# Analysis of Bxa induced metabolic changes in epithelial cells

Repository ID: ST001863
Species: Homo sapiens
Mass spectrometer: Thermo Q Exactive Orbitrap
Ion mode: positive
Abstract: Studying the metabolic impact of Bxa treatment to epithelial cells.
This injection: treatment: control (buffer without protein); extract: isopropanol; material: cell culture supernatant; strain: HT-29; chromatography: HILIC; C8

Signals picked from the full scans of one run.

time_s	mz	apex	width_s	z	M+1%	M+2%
97	734.277	1.4e5	3	1	44	11
97	518.260	8.6e4	4	1	26	-
97	514.192	4.1e4	3	1	25	-
97	542.207	4.0e4	5	-	-	-
97	425.145	2.8e4	3	-	-	-
97	650.281	2.7e4	3	-	-	-
97	149.060	8.8e4	4	-	-	-
97	669.205	6.5e4	2	1	39	-
97	315.123	4.2e4	4	-	-	-
97	494.142	2.0e4	3	-	-	-
97	319.144	2.0e4	3	-	-	-
97	281.102	1.9e4	6	-	-	-
97	402.213	7.5e4	4	-	-	-
97	376.176	4.7e4	4	1	27	-
97	562.286	2.9e4	4	-	-	-
97	355.285	2.6e4	4	-	-	-
97	600.245	2.5e4	3	-	-	-
97	332.150	2.1e4	3	-	-	-
97	428.998	2.0e4	3	-	-	-
98	502.265	1.6e5	6	1	26	-
98	531.130	6.1e4	3	1	31	-
98	686.266	4.9e4	3	1	38	-
98	386.210	4.0e4	7	-	-	-
98	168.978	3.0e4	4	-	-	-
98	548.157	2.4e4	3	-	-	-
98	270.279	4.6e4	3	-	-	-
98	297.243	3.9e4	7	-	-	-
98	597.219	3.8e4	3	-	-	-
98	295.227	3.4e4	9	-	-	-
98	492.223	3.3e4	3	-	-	-
98	485.239	2.5e4	4	-	-	-
98	281.081	2.0e4	3	-	-	-
98	338.212	5.5e4	3	1	28	-
98	351.180	3.0e4	4	-	-	-
98	542.224	2.7e4	3	-	-	-
98	330.264	2.0e4	6	-	-	-
99	452.228	1.0e5	3	1	27	-
99	435.201	7.9e4	4	1	28	-
99	620.365	3.4e4	3	1	32	-
99	507.200	2.7e4	3	-	-	-
99	322.181	1.0e5	3	1	24	-
99	354.207	9.6e4	3	1	27	-
99	324.196	7.0e4	3	-	-	-
99	336.196	6.4e4	3	-	-	-
99	313.238	4.6e4	4	-	-	-
99	458.275	3.1e4	5	-	-	-
99	311.185	3.0e4	8	-	-	-
99	257.129	2.9e4	3	-	-	-
99	285.206	2.6e4	6	-	-	-
99	289.195	2.5e4	3	-	-	-
99	338.111	2.1e4	3	-	-	-
99	272.186	2.1e4	6	-	-	-
99	219.195	1.1e5	3	1	14	-
99	255.159	4.6e4	10	-	-	-
99	553.187	3.8e4	4	1	43	-
99	267.196	3.0e4	6	-	-	-
99	236.222	3.0e4	3	-	-	-
99	544.218	3.0e4	3	1	36	-
99	269.211	2.1e4	10	-	-	-
100	478.205	9.7e4	3	1	29	-
100	378.213	4.6e4	12	-	-	-
100	408.223	4.3e4	7	-	-	-
100	550.270	3.4e4	3	-	-	-
100	507.222	3.0e4	3	-	-	-
100	311.222	2.3e4	8	-	-	-
100	478.265	2.2e4	8	-	-	-
100	506.297	1.9e4	10	-	-	-
100	294.155	2.1e5	4	1	14	9
100	322.186	1.6e5	4	1	14	-
100	578.318	1.1e5	4	1	31	-
100	455.239	9.2e4	3	1	26	-
100	472.266	9.2e4	3	1	24	20
100	231.086	4.6e4	3	-	-	-
100	460.182	4.3e4	3	1	26	-
100	339.192	2.6e4	4	-	-	-
101	299.111	1.2e5	4	1	12	-
101	255.196	4.8e4	5	-	-	-
101	648.630	3.9e4	4	1	50	-
101	680.267	3.6e4	3	1	39	-
101	454.265	3.5e4	7	-	-	-
101	466.265	3.4e4	5	-	-	-
101	227.091	2.0e4	4	-	-	-
101	334.186	1.0e5	7	1	14	-
101	371.134	7.1e4	3	-	-	-
101	353.123	4.1e4	3	-	-	-
101	253.180	3.8e4	8	-	-	-
101	302.196	3.7e4	8	-	-	-
101	272.201	3.7e4	3	-	-	-
101	416.192	2.9e4	3	-	-	-
101	529.205	2.5e4	4	-	-	-
101	418.280	2.0e4	7	-	-	-
101	650.645	5.5e4	4	1	53	-
101	393.116	5.2e4	3	-	-	-
101	396.223	3.8e4	7	-	-	-
101	346.223	3.6e4	10	-	-	-
101	446.275	2.2e4	7	-	-	-
102	147.080	4.8e4	3	-	-	-
102	622.614	4.4e4	3	1	43	-
102	434.239	4.1e4	8	-	-	-
102	390.213	4.1e4	9	-	-	-
